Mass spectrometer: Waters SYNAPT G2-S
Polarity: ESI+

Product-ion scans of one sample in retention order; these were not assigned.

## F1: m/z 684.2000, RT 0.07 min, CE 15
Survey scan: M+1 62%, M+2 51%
mz           Abund
147.0654     353
207.0322     326
221.0843     344
222.0836     92
266.9996     284
268.9964     86
281.0510     188
282.0529     112
283.0500     90
341.0179     999
342.0175     399
343.0156     250
355.0705     406
356.0696     101
429.0857     502
430.0882     207
431.0878     125
684.2015     175

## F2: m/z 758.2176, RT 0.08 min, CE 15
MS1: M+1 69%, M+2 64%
mz           Abund
147.0647     172
149.0452     97
207.0322     215
221.0834     295
266.9989     87
281.0505     999
282.0513     204
283.0496     146
326.9623     115
341.0174     493
342.0188     98
343.0169     57
355.0682     209
356.0696     74
415.0381     138
429.0844     109
503.1151     65
758.2173     160

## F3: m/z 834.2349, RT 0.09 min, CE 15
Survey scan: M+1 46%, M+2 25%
mz           Abund
147.0654     327
207.0319     361
221.0851     406
222.0856     166
223.0845     311
266.9994     492
268.9937     225
281.0500     847
282.0503     474
283.0499     211
341.0175     271
342.0161     178
355.0679     999
356.0697     606
357.0656     543
402.9774     155
504.1053     155
834.2447     158

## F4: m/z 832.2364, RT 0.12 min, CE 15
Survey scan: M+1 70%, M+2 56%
mz           Abund
147.0662     138
207.0352     116
221.0831     424
223.0854     81
266.9984     306
270.8395     96
281.0500     710
282.0509     170
326.9663     107
341.0170     358
342.0170     64
355.0588     152
355.0694     999
356.0685     348
357.0738     86
415.0355     139
503.1049     65
832.2399     109

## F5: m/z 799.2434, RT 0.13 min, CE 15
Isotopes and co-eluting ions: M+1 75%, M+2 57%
mz           Abund
121.0883     580
227.2052     999
337.1088     581
363.6881     716
365.0527     492
391.4020     581
429.4526     745
437.1889     522
463.9558     775
540.8594     552
569.2646     492
592.9462     507
639.8558     745
674.9763     507
676.0038     924
738.6243     701
758.8410     910
774.8842     656

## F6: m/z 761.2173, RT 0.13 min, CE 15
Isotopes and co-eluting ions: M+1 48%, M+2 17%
mz           Abund
147.0663     336
207.0346     235
221.0839     346
225.0416     130
281.0492     999
282.0454     128
282.0522     345
283.0467     335
283.0549     124
284.0471     248
284.0560     127
327.9668     122
341.0171     209
342.0127     123
343.0173     373
357.0661     133
431.0890     198
504.1015     176

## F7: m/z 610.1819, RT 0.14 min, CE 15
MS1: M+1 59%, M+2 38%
mz           Abund
147.0666     311
149.0452     243
207.0298     130
221.0842     853
265.0225     147
266.9941     220
267.0001     861
267.9994     168
268.9741     133
281.0445     200
281.0520     642
283.0482     180
326.9652     138
355.0691     999
356.0643     393
356.0710     385
357.0650     337
400.9789     256

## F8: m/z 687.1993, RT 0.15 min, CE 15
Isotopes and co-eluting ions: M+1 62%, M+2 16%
mz           Abund
147.0652     494
207.0292     229
222.0834     150
223.0838     166
259.0504     999
267.9967     150
281.0526     179
341.0137     395
342.0140     317
342.0231     230
343.0145     993
344.0144     161
355.0671     242
400.9791     127
429.0906     195
431.0866     290
432.0886     296
433.0808     193

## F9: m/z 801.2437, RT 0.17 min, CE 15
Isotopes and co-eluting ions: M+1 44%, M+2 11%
mz           Abund
184.0750     348
280.8431     309
287.0907     233
342.1562     999
432.2332     229
462.2570     289
495.7449     217
583.5286     245
587.5029     213
606.7258     225
608.4966     301
625.5027     718
650.8096     413
689.8721     229
700.7693     257
745.4869     241
773.4759     221
776.3297     309

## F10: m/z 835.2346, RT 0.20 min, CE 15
mz           Abund
147.0676     368
221.0847     369
221.0889     150
222.0833     307
222.0911     188
223.0806     170
267.0018     258
281.0480     534
282.0520     184
283.0465     275
343.0150     218
355.0633     261
355.0711     611
356.0693     737
357.0677     999
358.0747     206
835.2238     208
835.2385     177

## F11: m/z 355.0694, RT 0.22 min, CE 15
mz           Abund
180.9591     195
211.0416     141
225.0394     141
248.9916     162
249.9892     363
250.9663     325
253.9651     254
266.9987     999
267.9922     150
268.9971     216
292.2549     233
315.2582     341
323.1526     200
324.9877     179
326.9622     254
336.1514     179
337.1716     292
355.0669     189

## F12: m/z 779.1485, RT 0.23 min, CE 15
mz           Abund
147.0372     54
160.9046     52
240.8673     49
283.2591     76
357.0688     47
428.8874     51
436.8279     56
480.4993     54
482.4704     52
486.5056     70
496.4095     52
507.4012     51
535.4728     74
563.4987     70
568.8527     51
632.4093     56
664.8661     85
779.1461     999

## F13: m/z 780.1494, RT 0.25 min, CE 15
mz           Abund
139.9933     374
140.9444     551
294.0180     412
296.7206     348
312.1277     507
317.1748     348
379.7755     342
486.4730     944
522.8831     361
538.1089     405
568.2137     412
571.3215     361
599.6263     437
609.9720     393
655.3832     342
698.2552     418
700.5843     387
780.1566     999

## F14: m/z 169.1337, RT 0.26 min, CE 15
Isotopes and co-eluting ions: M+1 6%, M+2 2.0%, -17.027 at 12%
mz           Abund
115.0521     698
128.0661     528
140.0582     396
154.0649     283
169.1375     999

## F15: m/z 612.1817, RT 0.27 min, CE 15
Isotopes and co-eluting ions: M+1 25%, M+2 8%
mz           Abund
147.0643     737
149.0459     330
221.0834     434
267.0022     950
268.9969     315
269.0039     319
281.0444     436
281.0507     757
282.0541     495
283.0458     635
287.0070     334
355.0599     390
355.0706     620
356.0642     509
356.0739     775
357.0704     999
401.9855     607
402.9806     501

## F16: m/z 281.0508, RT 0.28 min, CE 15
mz           Abund
108.0814     387
178.9632     926
179.0022     560
189.1678     657
190.1218     390
193.1806     500
205.0087     337
222.9333     631
222.9394     592
228.0935     353
248.9897     540
250.9666     999
250.9828     439
251.0096     317
267.9960     573
268.3185     536
269.2206     487
281.0467     707

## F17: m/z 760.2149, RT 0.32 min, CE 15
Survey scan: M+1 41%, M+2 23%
mz           Abund
147.0658     280
149.0453     228
207.0326     359
221.0834     339
223.0829     127
266.9956     162
281.0505     999
282.0510     566
283.0471     460
341.0163     470
342.0177     233
343.0121     378
355.0709     133
356.0714     192
357.0672     146
429.0896     130
430.0884     139
760.2157     258

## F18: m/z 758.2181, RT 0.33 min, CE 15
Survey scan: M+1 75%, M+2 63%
mz           Abund
147.0654     280
207.0298     99
207.0356     138
221.0841     295
222.0859     94
266.9995     81
281.0514     999
282.0502     248
283.0473     171
326.9657     84
341.0175     535
342.0160     129
355.0725     199
415.0365     213
416.0325     92
429.0879     225
503.1042     131
758.2180     212

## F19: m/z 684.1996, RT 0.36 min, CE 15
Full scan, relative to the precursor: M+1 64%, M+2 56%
mz           Abund
147.0660     206
207.0327     393
221.0843     393
266.9974     268
267.0036     111
281.0510     245
297.3525     100
324.9836     117
341.0162     999
342.0171     315
343.0204     114
355.0678     383
356.0695     128
400.9844     102
429.0870     542
430.0880     200
431.0854     146
684.2028     145

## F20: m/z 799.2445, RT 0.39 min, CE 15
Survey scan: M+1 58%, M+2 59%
mz           Abund
127.8812     782
179.0334     626
279.7350     602
297.2683     734
349.3329     759
355.0669     578
359.9759     590
387.0289     566
503.3433     734
518.0210     602
523.5733     879
539.4636     626
650.6460     999
661.1405     626
675.1333     614
711.8831     578
762.5527     668
794.2964     626

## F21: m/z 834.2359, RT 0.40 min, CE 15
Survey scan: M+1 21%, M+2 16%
mz           Abund
147.0658     236
207.0311     186
221.0851     627
222.0824     150
267.9980     149
281.0502     823
282.0485     336
283.0496     331
326.9638     125
341.0170     381
343.0110     215
355.0704     999
356.0681     579
356.0759     123
357.0661     465
400.9800     122
401.9840     109
834.2455     131

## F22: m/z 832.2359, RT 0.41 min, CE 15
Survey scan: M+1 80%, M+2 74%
mz           Abund
147.0662     180
207.0309     91
221.0842     454
222.0862     103
266.9972     338
268.0011     61
281.0492     642
282.0497     160
283.0464     75
341.0159     288
342.0149     89
355.0696     999
356.0681     327
357.0644     91
357.0734     69
415.0378     138
429.0849     97
832.2266     76

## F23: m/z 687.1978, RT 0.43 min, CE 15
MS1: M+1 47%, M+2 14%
mz           Abund
221.0835     398
223.0802     322
281.0518     278
283.0458     237
341.0188     935
342.0165     999
343.0099     506
343.0188     574
344.0151     509
344.0253     219
355.0739     275
357.0666     467
358.0726     205
429.0877     343
430.0908     220
431.0866     668
432.0918     187
687.1896     182

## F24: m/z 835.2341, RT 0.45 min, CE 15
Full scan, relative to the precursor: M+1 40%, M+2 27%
mz           Abund
147.0654     269
187.0737     223
221.0842     955
222.0860     329
266.9974     276
281.0477     546
282.0521     654
283.0476     707
311.7014     193
341.0142     473
342.0137     279
355.0667     999
355.0772     207
356.0695     487
357.0670     635
357.0806     192
400.9850     226
835.2311     289

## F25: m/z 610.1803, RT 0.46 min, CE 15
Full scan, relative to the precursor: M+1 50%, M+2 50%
mz           Abund
147.0674     178
207.0314     61
221.0846     449
222.0846     92
265.0191     84
266.9988     858
267.9968     124
268.9956     123
281.0515     376
282.0538     89
355.0691     999
356.0667     295
357.0660     141
384.9545     83
400.9770     84
400.9874     197
401.9816     94
421.1884     64

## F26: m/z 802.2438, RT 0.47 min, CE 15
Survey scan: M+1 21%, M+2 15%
mz           Abund
198.9058     483
222.1212     344
282.8310     311
418.0637     537
431.1343     365
432.8060     387
457.3675     322
467.6705     311
511.2532     311
550.4989     322
559.2966     537
564.7822     870
624.9293     290
678.0889     451
682.7150     376
705.0461     999
752.4003     408
763.5229     623

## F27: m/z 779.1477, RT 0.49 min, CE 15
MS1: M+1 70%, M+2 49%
mz           Abund
139.9207     58
208.1347     73
209.1883     43
271.2227     50
299.2551     63
430.0951     80
471.9995     50
475.8325     56
498.6946     67
509.4558     54
523.4764     106
535.4745     74
551.5043     119
576.7094     52
637.7264     45
691.0833     56
695.5984     87
779.1486     999

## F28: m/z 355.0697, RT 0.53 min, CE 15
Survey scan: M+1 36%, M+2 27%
mz           Abund
160.9203     226
167.0732     231
203.9952     210
250.9683     210
251.9623     382
253.9459     221
266.9971     999
267.9947     482
274.0909     221
285.0341     415
291.9489     264
324.9840     584
325.9875     264
326.9981     245
340.2152     318
341.0194     318
343.2464     253
353.1873     242

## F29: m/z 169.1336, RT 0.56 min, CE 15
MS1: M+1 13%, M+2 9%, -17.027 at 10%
mz           Abund
131.0369     779
153.1370     487
157.0818     560
169.1347     999

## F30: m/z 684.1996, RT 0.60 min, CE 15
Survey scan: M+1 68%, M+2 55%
mz           Abund
147.0676     210
207.0340     256
221.0839     238
222.0848     125
266.9972     329
281.0503     203
283.0493     89
324.9908     92
341.0175     999
342.0157     398
343.0164     275
355.0681     370
356.0670     123
357.0640     85
429.0859     487
430.0883     162
431.0800     80
684.1942     130

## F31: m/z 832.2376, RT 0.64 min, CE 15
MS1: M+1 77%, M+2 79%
mz           Abund
147.0671     143
207.0325     175
221.0842     488
222.0840     104
266.9993     277
281.0513     663
282.0535     205
326.9661     88
341.0133     82
341.0198     167
342.0187     86
355.0681     999
356.0718     324
357.0679     117
400.9843     125
429.0897     99
503.1076     91
832.2319     151

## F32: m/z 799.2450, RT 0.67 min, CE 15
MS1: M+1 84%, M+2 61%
mz           Abund
112.8939     570
125.0594     510
184.0773     872
240.1499     532
325.2697     553
355.0812     595
421.4564     914
492.3661     489
502.7301     489
513.3806     468
514.5942     468
614.8345     935
615.6425     999
626.2302     595
696.5258     701
771.6396     723
775.6722     638
776.6939     872

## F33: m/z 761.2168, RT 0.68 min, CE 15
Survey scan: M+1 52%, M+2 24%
mz           Abund
207.0266     251
207.0335     194
208.0317     182
223.0842     278
281.0525     999
282.0511     709
283.0488     789
324.9848     159
327.9619     150
341.0187     453
342.0170     287
343.0116     293
343.0216     153
344.0114     165
415.0285     193
431.0832     182
504.1145     149
761.2201     170

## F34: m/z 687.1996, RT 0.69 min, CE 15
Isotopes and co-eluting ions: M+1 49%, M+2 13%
mz           Abund
207.0318     647
209.0334     272
221.0820     483
266.9963     469
268.9980     204
283.0485     353
341.0155     467
342.0179     690
343.0063     329
343.0159     999
357.0632     235
357.0705     548
402.9755     229
429.0888     247
431.0818     210
432.0886     442
433.0841     233
687.1968     200

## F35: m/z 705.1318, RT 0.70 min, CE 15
mz           Abund
271.1667     101
313.2635     105
339.2976     94
357.0627     142
366.0905     71
382.7867     101
417.2398     82
424.3926     90
455.3430     109
465.6674     75
493.1177     135
511.9142     146
583.5790     75
607.7154     97
628.4930     184
664.4568     116
691.1733     86
705.1361     999

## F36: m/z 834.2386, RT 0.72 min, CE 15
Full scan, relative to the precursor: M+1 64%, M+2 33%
mz           Abund
147.0670     162
207.0297     139
221.0850     510
222.0862     215
266.9988     528
267.9987     227
268.9982     175
281.0506     779
282.0487     341
282.0555     151
283.0445     185
283.0551     156
341.0176     273
355.0693     999
356.0640     280
356.0725     437
357.0680     335
834.2364     218

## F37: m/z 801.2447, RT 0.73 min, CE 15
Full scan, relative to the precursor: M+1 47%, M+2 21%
mz           Abund
281.0512     183
283.2585     351
313.0378     192
336.8893     168
472.4775     183
475.4582     197
537.7747     259
562.8334     173
573.8296     999
609.2288     168
610.0061     351
615.1169     183
650.0349     235
671.8198     327
695.7341     187
721.4817     183
769.2139     250
796.2850     202

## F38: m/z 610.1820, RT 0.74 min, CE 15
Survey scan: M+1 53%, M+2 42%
mz           Abund
147.0670     233
221.0805     191
221.0862     224
222.0828     118
248.9896     87
266.9975     591
268.0000     77
268.9945     117
281.0516     354
282.0486     90
283.0498     123
355.0696     999
356.0595     100
356.0700     413
357.0672     275
400.9828     189
401.9870     76
415.0366     82

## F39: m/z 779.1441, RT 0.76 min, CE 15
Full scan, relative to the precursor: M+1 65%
mz           Abund
117.1335     66
133.0861     73
228.1287     68
254.8341     81
318.7145     68
370.0722     93
416.6797     272
417.7939     78
507.4259     75
509.4413     73
535.3545     76
537.4877     73
592.5016     68
598.1194     71
604.4261     144
611.4344     149
739.4204     81
779.1523     999

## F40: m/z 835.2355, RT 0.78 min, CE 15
mz           Abund
148.0668     180
207.0325     289
221.0833     612
222.0857     211
266.9974     423
281.0497     719
281.0582     244
283.0453     291
326.9671     331
341.0129     206
342.0145     352
343.0193     199
355.0691     999
356.0714     707
357.0699     839
402.9900     253
411.9190     195
480.7361     205

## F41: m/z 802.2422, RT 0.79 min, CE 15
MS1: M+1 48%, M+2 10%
mz           Abund
179.1032     324
183.8380     324
184.0744     856
235.1232     999
325.2145     306
379.8699     388
462.1618     333
476.0167     397
476.0712     370
514.3272     406
626.4028     478
632.6088     306
651.1105     577
663.5422     604
736.1561     342
747.3572     333
757.9941     370
766.0364     514

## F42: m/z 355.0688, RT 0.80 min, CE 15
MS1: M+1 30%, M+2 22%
mz           Abund
222.9363     669
241.1925     257
250.0721     422
250.9617     457
250.9748     286
251.9715     321
254.9607     339
257.0037     367
266.9938     268
267.0025     881
269.0001     266
310.9691     687
324.9824     429
324.9920     433
326.9666     321
326.9983     275
327.0084     367
341.0195     999

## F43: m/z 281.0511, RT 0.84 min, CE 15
mz           Abund
133.0129     281
134.9933     479
143.0422     302
170.0981     302
174.0558     395
180.9447     416
192.9803     999
198.2247     500
203.0039     291
222.9335     463
222.9393     469
249.1087     437
249.9892     552
250.9655     847
250.9709     605
250.9871     291
266.9966     406
281.0522     323

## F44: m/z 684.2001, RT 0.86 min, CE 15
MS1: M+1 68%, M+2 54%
mz           Abund
147.0658     151
149.0455     87
207.0329     290
221.0847     341
222.0867     112
266.9935     68
267.0020     215
281.0524     212
341.0162     999
342.0173     310
343.0162     209
355.0693     362
357.0668     90
400.9839     97
429.0860     455
430.0822     138
431.0840     128
684.1923     69

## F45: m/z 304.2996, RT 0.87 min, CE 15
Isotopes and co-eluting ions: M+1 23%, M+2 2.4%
mz           Abund
106.0628     78
135.0674     56
145.0593     116
148.0713     52
178.7891     89
178.9639     84
181.0859     51
205.0169     83
206.1198     92
212.2363     937
212.2434     121
232.1336     54
250.9701     151
256.0884     132
262.1714     69
265.0175     104
301.7042     76
304.2976     999

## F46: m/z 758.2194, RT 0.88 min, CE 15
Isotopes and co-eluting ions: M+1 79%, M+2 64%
mz           Abund
147.0657     168
149.0456     71
207.0336     261
221.0834     315
266.9992     128
281.0507     999
282.0461     99
282.0525     243
324.9858     88
326.9651     210
341.0185     334
342.0216     96
343.0139     82
355.0679     155
415.0362     165
429.0854     121
503.1065     130
758.2214     119

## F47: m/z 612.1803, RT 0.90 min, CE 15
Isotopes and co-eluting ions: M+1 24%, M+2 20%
mz           Abund
151.0432     315
208.0314     310
221.0839     455
222.0864     238
223.0628     359
248.9984     242
266.9976     999
267.9988     666
269.0002     892
281.0499     364
283.0486     364
355.0700     617
356.0706     633
357.0708     926
398.8336     233
401.9834     247
534.4548     262
612.1721     273

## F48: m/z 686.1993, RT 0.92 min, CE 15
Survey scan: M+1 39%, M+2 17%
mz           Abund
147.0666     357
207.0312     438
221.0802     360
221.0863     778
222.0839     331
266.9990     386
267.9963     312
281.0493     296
341.0148     979
341.0213     854
342.0190     999
343.0125     728
343.0208     640
356.0699     373
401.9846     412
429.0876     541
430.0861     655
431.0892     708

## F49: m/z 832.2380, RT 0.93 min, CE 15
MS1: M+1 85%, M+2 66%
mz           Abund
147.0663     146
207.0323     192
221.0825     372
221.0897     79
222.0831     102
266.9985     300
281.0508     695
282.0501     242
326.9643     165
341.0178     217
355.0690     999
356.0707     408
357.0661     186
400.9820     97
415.0370     98
429.0887     92
503.1070     73
832.2325     116

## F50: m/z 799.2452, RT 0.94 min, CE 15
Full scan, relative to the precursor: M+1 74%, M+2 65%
mz           Abund
227.1888     453
249.1124     437
311.2192     578
414.1718     515
418.8865     437
433.7722     359
445.6788     406
497.7785     515
503.5343     375
524.4716     375
637.2104     406
647.6843     999
660.2893     484
715.6353     562
752.9905     437
764.0300     375
771.6481     390
774.6269     578

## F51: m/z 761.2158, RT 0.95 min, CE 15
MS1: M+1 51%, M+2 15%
mz           Abund
147.0668     165
207.0321     218
221.0842     351
281.0526     999
282.0520     540
283.0479     708
326.9679     220
341.0180     449
342.0166     217
343.0087     183
343.0205     124
355.0659     135
357.0663     167
416.0396     175
417.0270     127
417.0359     137
431.0890     147
761.2191     240

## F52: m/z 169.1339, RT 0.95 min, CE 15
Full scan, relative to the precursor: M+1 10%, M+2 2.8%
mz           Abund
126.0465     404
137.0839     489
153.0753     999
154.0738     893

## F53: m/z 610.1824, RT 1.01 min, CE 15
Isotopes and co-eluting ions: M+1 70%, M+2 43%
mz           Abund
147.0659     168
147.0703     80
207.0321     90
221.0849     580
250.9682     95
266.9951     211
267.0006     547
268.9947     113
281.0512     533
282.0538     61
355.0679     999
356.0684     314
357.0648     178
358.0664     71
400.9771     66
400.9900     212
401.9922     76
402.9907     71

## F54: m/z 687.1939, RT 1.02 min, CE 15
mz           Abund
207.0363     510
221.0857     526
222.0844     385
223.0792     238
266.9989     387
267.9956     286
268.0066     344
341.0183     999
342.0260     300
343.0156     960
344.0158     591
355.0713     360
356.0698     409
357.0628     456
401.9856     294
429.0862     508
431.0889     285
432.0870     257

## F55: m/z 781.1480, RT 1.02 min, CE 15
mz           Abund
119.8931     193
171.1489     236
185.8000     580
409.3844     199
452.5204     175
465.4003     260
495.3638     181
509.4620     211
511.4622     332
523.4767     326
535.4714     169
562.1235     157
570.7463     393
580.6008     163
712.4673     332
731.5858     260
771.6370     272
781.1520     999

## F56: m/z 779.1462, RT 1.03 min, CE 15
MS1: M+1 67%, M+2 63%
mz           Abund
114.8941     56
139.9192     89
260.7547     56
283.0446     58
369.3125     56
389.3504     72
467.2130     66
486.3826     60
509.4435     80
522.4586     60
529.3545     76
537.4896     80
622.1847     78
674.5459     66
709.1569     80
719.1074     66
727.3992     82
779.1454     999

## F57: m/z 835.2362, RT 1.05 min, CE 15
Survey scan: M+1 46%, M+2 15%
mz           Abund
147.0665     286
149.0670     193
207.0300     448
221.0835     666
222.0859     385
267.0006     662
281.0483     714
282.0512     372
341.0155     523
343.0211     269
355.0699     999
356.0669     506
356.0777     262
357.0641     391
358.0708     212
401.9892     191
417.0290     197
835.2455     214

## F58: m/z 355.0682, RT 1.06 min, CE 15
mz           Abund
105.0678     222
108.8988     256
125.1160     187
224.9725     166
225.0445     222
250.9686     999
252.9635     423
252.9737     270
266.9957     242
268.9946     173
275.1292     257
304.1011     333
311.9720     166
312.9416     451
326.9633     629
326.9870     173
336.8613     166
355.0674     423

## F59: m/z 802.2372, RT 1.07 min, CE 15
mz           Abund
109.0996     203
124.9987     252
141.8981     309
232.7424     235
252.2684     244
284.0438     292
296.2942     195
313.2703     479
360.0097     999
400.0377     260
519.6959     227
548.7984     284
580.7848     211
602.3739     463
627.5464     211
650.5727     227
769.3871     227
796.1876     268

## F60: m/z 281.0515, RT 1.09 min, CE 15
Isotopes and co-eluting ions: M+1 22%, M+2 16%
mz           Abund
108.0542     310
123.0637     379
149.1091     402
178.9350     413
179.1281     517
192.9834     321
200.9889     356
205.0138     679
207.0148     632
207.1853     471
210.1320     562
215.1321     632
223.9429     356
248.9884     471
250.9642     402
251.9685     723
262.1946     321
266.9989     999
